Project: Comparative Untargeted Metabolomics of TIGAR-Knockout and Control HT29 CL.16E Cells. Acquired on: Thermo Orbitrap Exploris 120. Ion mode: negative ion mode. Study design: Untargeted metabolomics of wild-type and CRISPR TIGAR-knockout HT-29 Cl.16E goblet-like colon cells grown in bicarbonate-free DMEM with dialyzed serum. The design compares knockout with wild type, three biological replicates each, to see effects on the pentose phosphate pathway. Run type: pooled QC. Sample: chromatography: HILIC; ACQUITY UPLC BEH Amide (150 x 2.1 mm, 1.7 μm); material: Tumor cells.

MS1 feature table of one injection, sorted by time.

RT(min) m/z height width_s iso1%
4.20 96.020 3.1e5 16 -
4.20 151.061 1.7e5 4 -
4.20 87.009 3.1e5 4 -
4.20 84.991 1.6e5 10 -
4.20 100.040 9.1e4 20 -
4.21 152.986 3.7e5 3 -
4.21 77.970 3.6e5 3 -
4.21 73.029 3.3e5 4 8
4.21 80.002 2.8e5 7 -
4.21 109.016 1.7e5 4 -
4.21 125.004 1.1e5 3 -
4.21 83.014 9.4e4 10 -
4.21 71.014 6.5e5 4 5
4.21 124.012 2.9e5 3 -
4.21 75.009 2.6e5 6 -
4.21 124.015 1.3e5 4 -
4.21 119.024 1.0e5 4 -
4.22 108.032 1.1e5 39 -
4.22 71.014 7.1e5 2 4
4.22 89.043 5.6e5 1 -
4.22 80.965 3.2e5 1 -
4.22 87.045 2.6e5 2 -
4.23 74.025 2.8e5 4 -
4.23 87.045 2.3e5 2 -
4.23 78.959 1.8e5 6 -
4.24 112.052 8.5e5 4 -
4.24 129.019 2.3e5 3 -
4.24 94.977 9.5e4 2 -
4.25 116.929 6.1e5 1 -
4.25 72.993 3.7e5 14 -
4.25 99.045 7.9e4 5 -
4.25 137.941 7.0e5 2 -
4.25 75.009 3.6e5 3 -
4.25 119.976 1.9e5 6 -
4.25 120.971 9.2e4 4 -
4.26 116.929 6.4e5 3 -
4.26 85.029 3.6e5 3 -
4.26 80.965 3.3e5 7 -
4.26 87.009 3.1e5 3 -
4.26 135.043 2.5e5 1 -
4.27 89.043 6.1e5 3 -
4.27 134.047 3.4e5 2 -
4.27 120.017 2.8e5 9 -
4.27 91.022 2.4e5 2 -
4.27 87.045 2.8e5 3 -
4.27 109.016 1.3e5 2 -
4.28 75.009 2.8e5 2 -
4.28 94.977 1.1e5 4 -
4.28 134.895 8.6e5 3 -
4.28 112.015 1.8e5 1 -
4.28 114.056 1.7e5 4 -
4.29 102.028 8.9e5 3 2
4.29 146.018 8.3e5 3 -
4.29 152.996 9.0e4 1 -
4.29 96.978 4.7e5 3 -
4.29 114.936 3.2e5 35 -
4.29 74.025 3.0e5 5 -
4.29 96.985 1.4e5 23 -
4.30 137.941 6.7e5 7 -
4.30 73.029 2.6e5 5 4
4.30 80.002 2.2e5 1 4
4.30 119.024 9.9e4 3 -
4.30 87.045 4.9e5 2 6
4.30 134.047 3.6e5 1 -
4.31 112.052 8.7e5 5 -
4.31 75.009 2.4e5 3 -
4.31 78.959 2.0e5 4 -
4.31 96.960 1.8e5 5 -
4.32 87.045 5.9e5 2 5
4.32 140.961 1.5e5 4 -
4.33 133.014 2.6e5 9 -
4.33 113.036 2.4e5 3 6
4.33 91.022 2.3e5 4 -
4.33 95.980 8.3e5 5 -
4.33 89.043 6.2e5 5 -
4.33 96.978 4.7e5 1 -
4.33 77.970 3.7e5 8 -
4.33 120.067 3.7e5 7 -
4.33 114.056 1.6e5 2 -
4.33 107.017 1.5e5 17 -
4.33 129.997 1.5e5 3 -
4.33 100.004 1.0e5 9 -
4.33 128.997 8.9e4 29 -
4.34 88.040 2.3e5 18 -
4.34 87.020 1.5e5 8 -
4.34 96.009 1.2e5 57 -
4.35 144.967 4.2e5 22 -
4.35 87.045 3.9e5 2 -
4.35 85.004 2.1e5 11 -
4.35 131.046 1.6e5 2 -
4.35 115.004 1.1e5 1 -
4.35 101.036 1.1e5 3 -
4.35 70.030 1.8e5 5 -
4.36 112.052 8.5e5 2 -
4.36 74.025 2.6e5 6 -
4.36 71.014 4.0e5 4 -
4.36 101.036 1.5e5 9 -
4.37 85.029 3.9e5 2 -
4.37 93.009 3.3e5 13 -
4.37 135.042 3.2e5 16 -
4.37 87.045 2.6e5 2 -
4.38 71.014 7.2e5 2 -
4.38 134.047 6.1e5 5 -
4.38 80.965 3.1e5 7 -
4.38 99.009 1.1e5 4 -
4.39 87.009 5.0e5 1 -
4.39 113.036 1.3e5 6 -
4.40 89.043 5.7e5 1 -
4.40 109.016 1.3e5 3 -
4.40 99.009 1.2e5 1 -
4.40 95.980 8.2e5 2 -
4.40 133.014 2.9e5 3 -
4.40 75.009 2.3e5 3 4
4.41 134.047 5.8e5 8 -
4.41 72.993 4.2e5 3 -
4.41 77.970 3.5e5 1 -
4.41 91.022 2.5e5 2 -
4.41 98.025 2.2e5 8 -
4.41 112.015 2.0e5 3 -
4.41 86.025 1.9e5 14 -
4.41 114.056 1.8e5 7 -
4.41 116.929 9.2e5 9 -
4.41 137.941 6.3e5 4 -
4.41 148.044 2.2e5 11 -
4.41 107.017 1.4e5 3 -
4.41 109.016 1.3e5 3 -
4.41 117.929 1.1e5 10 12
4.42 87.020 1.8e5 4 -
4.42 111.020 1.5e5 2 -
4.42 89.024 9.7e5 6 -
4.42 101.024 8.9e5 1 -
4.42 96.978 4.8e5 8 -
4.42 77.970 3.5e5 2 -
4.42 87.045 2.7e5 3 -
4.43 85.029 5.6e5 4 -
4.43 134.895 5.5e5 2 -
4.43 72.993 3.3e5 8 -
4.43 91.022 2.5e5 4 -
4.44 115.004 2.8e5 2 -
4.44 143.035 8.7e4 6 -
4.44 113.024 2.9e5 3 -
4.45 75.009 2.1e5 1 -
4.46 145.051 3.0e5 3 9
4.46 118.023 2.2e5 1 -
4.46 95.980 7.7e5 2 -
4.46 89.043 5.7e5 4 -
4.46 131.091 4.6e5 14 -
4.47 112.015 2.1e5 5 -
4.47 80.002 1.9e5 11 -
4.47 99.009 9.7e5 2 5
4.47 93.021 9.5e5 6 -
4.47 120.017 3.1e5 11 -
4.47 87.045 2.3e5 1 -
4.47 75.009 2.1e5 2 -
4.48 115.040 1.3e5 22 10
4.48 109.016 1.2e5 2 -
4.49 133.014 2.7e5 4 -
4.49 96.020 2.7e5 23 -
4.49 78.959 2.4e5 11 -
4.49 91.030 2.2e5 21 -
4.49 96.985 1.4e5 5 -
4.49 124.007 5.5e5 3 -
4.49 87.020 4.7e5 6 -
4.49 123.902 4.5e5 3 -
4.49 91.022 2.4e5 1 -
4.49 107.017 1.5e5 12 -
4.50 91.030 1.9e5 2 -
4.50 88.040 1.9e5 3 -
4.50 109.016 1.2e5 3 -
4.51 99.009 4.5e5 2 -
4.51 98.025 2.0e5 5 -
4.51 75.009 2.0e5 4 -
4.51 77.970 3.6e5 4 -
4.51 111.020 3.2e5 7 -
4.51 91.022 2.9e5 3 -
4.51 138.971 2.5e5 2 -
4.51 115.004 1.4e5 2 -
4.51 134.865 1.1e5 4 -
4.52 95.980 8.6e5 3 -
4.52 96.978 4.9e5 4 -
4.52 120.017 3.1e5 4 -
4.52 80.965 2.8e5 6 -
4.52 124.007 5.9e5 4 -
4.53 93.021 8.5e5 2 -
4.53 128.035 6.9e5 15 -
4.53 99.009 4.1e5 1 -
4.53 74.991 1.7e5 12 -
4.53 132.868 1.7e5 5 -
4.53 94.977 1.2e5 13 -
4.53 89.024 8.4e5 3 -
4.53 89.043 5.6e5 2 -
4.53 98.025 2.1e5 4 7
4.54 112.052 8.2e5 2 -
4.54 138.971 7.7e5 2 -
4.54 87.020 5.6e5 2 -
4.54 133.014 5.2e5 3 -
4.54 99.009 4.0e5 2 -
4.54 74.025 3.8e5 6 -
4.54 78.959 2.9e5 7 -
4.54 88.040 1.9e5 4 -
4.54 130.090 1.1e5 4 -
4.55 135.043 2.5e5 2 -
4.55 89.024 8.6e5 2 -
4.55 112.052 8.1e5 1 -
4.55 93.009 2.2e5 3 -
4.56 116.929 9.6e5 10 -
4.56 87.020 7.0e5 1 -
4.56 137.941 5.8e5 4 -
4.56 131.035 3.2e5 2 6
4.56 87.045 3.2e5 5 -
4.56 86.025 1.9e5 11 -
4.56 109.016 1.1e5 3 -
4.56 89.043 5.7e5 2 -
4.56 96.978 4.9e5 3 -
4.56 72.993 3.2e5 2 -
4.56 96.985 1.6e5 4 -
4.58 112.052 8.3e5 1 -
4.58 84.991 9.7e4 4 -
4.58 93.021 8.9e5 3 -
4.58 123.902 4.6e5 4 -
4.58 109.016 1.2e5 2 -
4.59 95.980 8.5e5 4 -
4.59 89.043 5.8e5 2 -
4.59 77.970 3.9e5 8 -
4.59 116.072 3.4e5 3 6
4.59 115.004 2.3e5 2 -
4.60 112.052 7.9e5 1 -
4.60 133.014 7.5e5 4 -
4.60 112.015 2.1e5 8 -
4.60 116.934 9.8e4 16 -
4.60 89.024 8.6e5 2 -
4.60 134.047 5.1e5 4 -
4.60 85.029 4.2e5 4 -
4.60 93.009 2.2e5 5 -
4.60 98.025 1.8e5 6 -
4.61 75.009 2.2e5 3 -
4.61 146.010 2.1e5 3 8
4.61 144.968 2.4e5 3 -
4.61 103.040 1.9e5 3 -
4.62 123.902 3.8e5 5 -
4.62 87.045 2.2e5 1 -
4.62 133.014 8.6e5 2 -
4.63 89.024 8.1e5 9 -
4.63 134.047 7.5e5 2 -
4.63 87.020 7.4e5 5 3
4.63 89.043 5.8e5 2 -
4.63 115.004 2.3e5 3 -
4.63 109.016 1.3e5 4 -
4.63 137.941 5.3e5 9 -
4.63 78.959 2.9e5 2 -
4.64 87.045 2.2e5 3 -
4.64 114.020 1.5e5 4 -
4.64 119.014 9.5e4 2 -
4.65 120.017 3.2e5 9 -
4.65 85.004 1.4e5 11 -
4.65 119.023 8.7e4 5 -
4.66 93.021 8.9e5 5 -
4.66 88.040 5.9e5 3 -
4.66 130.051 5.8e5 2 5
4.66 71.014 2.9e5 6 -
4.66 114.020 2.1e5 3 -
4.66 74.991 1.7e5 2 -
4.66 72.009 7.9e4 41 -
4.67 85.029 4.8e5 3 -
4.67 156.030 9.9e4 3 -
4.68 95.980 8.6e5 4 -
4.68 112.052 8.3e5 3 -
4.68 87.045 2.3e5 5 -
4.69 89.043 5.9e5 5 -
4.69 135.981 2.4e5 3 -
4.69 98.025 1.7e5 2 5
4.69 109.016 1.2e5 6 -
4.69 84.991 9.5e4 5 -
4.70 154.947 1.0e5 24 -
4.70 78.959 8.7e5 6 -
4.70 101.024 7.7e5 6 -
4.70 111.020 5.7e5 3 -
4.71 122.985 9.2e4 3 -
4.72 74.025 3.0e5 3 -
4.72 135.042 2.6e5 4 -
4.72 115.004 1.7e5 1 -
4.73 112.052 8.0e5 4 -
4.73 89.043 5.4e5 2 -
4.73 77.970 4.1e5 6 -
4.73 146.082 8.1e4 6 -
4.73 118.016 1.4e5 5 -
4.74 111.020 7.6e5 2 -
4.74 75.009 1.9e5 3 -
4.74 96.970 6.8e5 3 -
4.74 115.004 1.9e5 3 -
4.74 112.015 1.8e5 3 -
4.74 129.019 9.1e4 4 -
4.75 116.929 6.2e5 5 -
4.75 80.965 2.8e5 4 -
4.75 87.045 2.2e5 2 -
4.75 117.021 1.1e5 7 -
4.77 74.025 3.0e5 3 -
4.78 96.978 5.1e5 14 -
4.79 89.043 5.8e5 9 -
4.79 71.014 3.8e5 2 -
4.79 75.009 2.1e5 2 -
4.79 74.025 3.5e5 11 3
4.79 109.016 1.3e5 3 -
4.79 76.972 1.1e5 1 12
4.80 116.929 6.0e5 6 -
4.80 80.965 2.3e5 2 -
4.80 101.024 8.1e5 5 -
4.80 85.029 5.5e5 2 -
4.80 94.977 1.3e5 5 -
4.81 130.087 4.3e5 7 -
4.81 113.024 4.3e5 2 -
4.82 111.020 6.9e5 3 -
4.82 96.978 5.6e5 1 -
4.82 88.040 3.3e5 10 -
4.82 98.025 1.9e5 13 -
4.82 133.007 6.7e5 4 -
4.82 133.032 1.4e5 22 -
4.82 133.003 1.3e5 3 -
4.82 99.009 9.0e4 3 -
4.83 96.020 3.8e5 2 -
4.83 93.009 3.2e5 17 -
4.83 152.002 1.2e5 7 -
4.83 83.014 1.2e5 3 -
4.84 96.978 5.8e5 4 -
4.84 78.959 4.1e5 6 -
4.84 120.017 3.3e5 9 16
4.84 80.002 3.1e5 6 -
4.84 126.992 2.7e5 2 -
4.84 73.029 2.4e5 2 -
4.84 87.045 2.1e5 7 -
4.84 109.016 2.0e5 6 -
4.84 95.980 9.5e5 7 -
4.84 102.056 1.2e5 12 -
4.84 134.035 8.2e4 7 -
4.85 151.018 3.9e5 3 -
4.85 75.009 3.4e5 4 -
4.85 117.021 1.9e5 9 -
4.86 87.009 9.2e5 4 4
4.86 96.020 3.7e5 3 -
4.86 95.014 2.3e5 5 -
4.86 114.056 2.1e5 13 -
4.86 101.024 9.9e5 2 7
4.86 80.965 2.9e5 10 -
4.86 146.987 1.4e5 225 -
4.86 92.025 1.3e5 64 -
4.86 134.011 1.1e5 11 -
4.87 135.042 4.1e5 16 -
4.87 112.015 2.5e5 12 -
4.87 83.014 2.0e5 3 -
4.87 119.024 1.5e5 6 -
4.87 131.035 9.8e4 6 -
4.88 75.009 3.6e5 2 -
4.88 143.035 2.1e5 6 -
4.88 133.032 1.1e5 11 -
4.88 128.997 8.5e4 26 -
4.88 124.007 5.0e5 3 -
4.88 134.895 3.5e5 1 -
4.88 91.022 2.5e5 12 -
4.88 99.009 8.6e4 5 -
4.89 111.020 7.4e5 4 -
4.89 116.929 6.7e5 2 -
4.89 94.983 2.4e5 1 -
4.89 97.030 1.1e5 8 -
4.89 101.024 9.8e5 5 -
4.89 96.020 3.6e5 18 -
4.89 85.004 2.1e5 24 -
4.90 123.902 4.1e5 9 -
4.91 112.052 8.5e5 9 -
4.92 85.030 6.5e5 2 -
4.92 118.999 3.0e5 5 -
4.92 109.016 1.6e5 3 -
4.92 112.052 8.3e5 7 -
4.92 87.009 6.7e5 2 -
4.92 96.978 5.4e5 4 -
4.92 78.959 3.6e5 2 -
4.92 115.040 9.7e4 2 -
4.92 119.023 8.2e4 3 -
4.93 111.020 8.7e5 3 -
4.93 96.960 1.5e5 35 -
4.93 94.977 1.3e5 5 -
4.93 89.043 5.4e5 3 -
4.94 87.009 5.0e5 2 -
4.94 87.045 2.2e5 4 -
4.94 149.009 9.2e4 6 -
4.94 116.072 4.0e5 7 -
4.94 94.977 1.3e5 4 -
4.94 117.020 1.2e5 2 -
4.94 93.018 1.0e5 19 -
4.94 115.040 9.2e4 1 -
4.95 111.020 9.2e5 4 -
4.95 75.009 3.9e5 6 -
4.95 118.999 3.3e5 2 6
4.95 119.024 9.5e4 5 -
4.95 95.980 9.7e5 4 -
4.95 117.929 9.7e4 11 -
4.97 72.993 5.5e5 2 -
4.97 134.895 5.1e5 5 -
4.97 77.970 4.3e5 4 -
4.97 137.941 4.3e5 10 -
4.97 78.967 2.9e5 78 -
